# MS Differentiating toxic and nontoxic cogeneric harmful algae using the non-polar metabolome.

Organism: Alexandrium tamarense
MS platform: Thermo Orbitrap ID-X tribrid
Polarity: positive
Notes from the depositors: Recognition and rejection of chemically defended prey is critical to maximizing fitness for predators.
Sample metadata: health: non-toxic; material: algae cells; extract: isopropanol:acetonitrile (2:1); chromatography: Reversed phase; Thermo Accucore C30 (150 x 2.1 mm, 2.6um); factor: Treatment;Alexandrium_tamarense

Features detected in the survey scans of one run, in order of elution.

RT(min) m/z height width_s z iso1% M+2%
6.67 924.728 5.1e5 2 - - -
6.67 914.687 4.5e5 3 1 54 -
6.67 1122.780 4.4e5 5 1 79 30
6.67 1006.749 4.3e5 4 - - -
6.68 904.703 3.7e6 4 1 54 -
6.68 1099.709 2.6e6 4 1 71 22
6.68 878.687 2.1e6 5 1 62 -
6.68 862.713 1.8e6 3 1 56 12
6.68 956.734 1.8e6 4 1 69 25
6.68 972.729 8.2e5 9 1 87 19
6.68 818.630 6.8e5 3 1 71 -
6.68 1121.691 5.9e5 4 1 71 34
6.68 1165.835 5.1e5 3 - - -
6.68 618.525 5.0e5 2 - - -
6.68 858.719 4.6e5 4 - - -
6.68 1658.654 4.5e5 2 2 185 -
6.68 1178.847 4.5e5 3 1 63 -
6.68 881.706 4.4e5 3 - - -
6.68 1164.832 4.4e5 4 - - -
6.69 934.692 3.0e6 3 1 59 20
6.69 907.722 1.6e6 5 1 25 -
6.69 974.781 9.5e5 4 1 77 -
6.69 942.739 8.1e5 5 1 56 -
6.69 970.771 7.5e5 4 1 83 -
6.69 842.629 6.1e5 3 1 58 -
6.69 988.796 5.8e5 3 1 96 -
6.69 1098.755 5.6e5 4 1 44 -
6.69 900.709 5.2e5 3 1 77 -
6.69 899.717 5.1e5 4 - - -
6.69 740.640 4.8e5 2 - - -
6.69 834.719 4.4e5 3 - - -
6.69 874.714 4.0e5 3 1 50 -
6.69 894.661 3.7e6 3 1 47 21
6.69 966.755 3.5e6 2 1 59 31
6.69 887.616 2.3e6 3 - - -
6.69 1120.769 2.1e6 3 1 65 -
6.69 976.739 2.0e6 3 1 77 28
6.69 806.687 1.6e6 3 1 50 -
6.69 948.729 9.8e5 6 1 70 -
6.69 991.758 9.8e5 3 - - -
6.69 990.755 9.3e5 3 - - -
6.69 911.616 8.6e5 2 - - -
6.69 954.718 8.3e5 6 1 89 -
6.69 918.660 6.4e5 3 1 70 -
6.69 928.703 5.6e5 8 1 75 -
6.69 938.723 5.2e5 2 - - -
6.69 1068.771 4.5e5 3 - - -
6.69 741.644 4.2e5 2 - - -
6.70 856.645 2.9e6 3 1 45 23
6.70 814.620 2.0e6 2 - - -
6.70 773.576 1.4e6 2 - - -
6.70 786.516 5.0e5 6 - - -
6.70 784.500 5.0e5 2 - - -
6.71 806.630 1.3e6 3 - - -
6.71 1802.358 6.9e5 4 - - -
6.72 1138.834 7.8e5 3 1 78 -
6.73 1824.450 2.8e6 3 1 106 77
6.73 1800.301 9.7e5 6 1 82 -
6.73 782.645 9.4e5 6 1 52 -
6.73 920.619 5.7e5 4 - - -
6.73 904.940 5.6e5 3 - - -
6.74 1289.864 2.0e6 3 1 65 28
6.74 1761.402 1.5e6 2 1 127 77
6.74 1272.838 9.7e5 4 1 51 -
6.74 1308.913 9.1e5 4 - - -
6.74 807.633 8.3e5 5 - - -
6.74 1801.352 5.1e5 3 - - -
6.74 638.656 4.9e5 4 - - -
6.74 1192.881 4.5e5 4 1 80 -
6.74 935.212 4.3e5 3 - - -
6.75 936.786 3.0e6 4 1 77 26
6.75 1118.787 2.7e6 3 1 79 28
6.75 680.703 2.6e6 4 1 48 15
6.75 950.802 2.2e6 3 1 58 20
6.75 694.719 2.2e6 4 1 45 -
6.75 876.672 1.1e6 3 1 73 -
6.75 1047.818 9.0e5 4 1 87 -
6.75 1022.754 7.7e5 2 1 74 -
6.75 1002.698 5.5e5 4 1 71 -
6.76 812.698 3.6e6 3 1 57 17
6.76 1382.928 2.1e6 3 1 88 43
6.76 1777.356 1.9e6 5 1 119 92
6.76 892.724 1.7e6 4 1 73 -
6.76 962.802 1.3e6 4 1 39 -
6.76 976.817 8.4e5 3 1 60 -
6.76 957.737 7.6e5 12 - - -
6.76 974.673 5.7e5 5 1 74 -
6.77 887.616 3.9e6 4 1 63 23
6.77 1747.287 1.2e6 2 1 98 60
6.77 1150.885 1.1e6 3 1 93 -
6.77 938.723 8.6e5 3 1 71 -
6.77 1099.742 6.8e5 3 - - -
6.77 858.717 5.4e5 3 - - -
6.77 924.708 5.3e5 4 1 69 -
6.78 1827.372 7.6e5 3 1 162 -
6.78 1120.802 7.3e5 3 1 106 -
6.78 950.781 4.1e5 8 - - -
6.79 714.603 2.4e6 3 1 40 -
6.79 870.661 2.4e6 4 1 66 -
6.79 1797.303 1.9e6 3 1 137 99
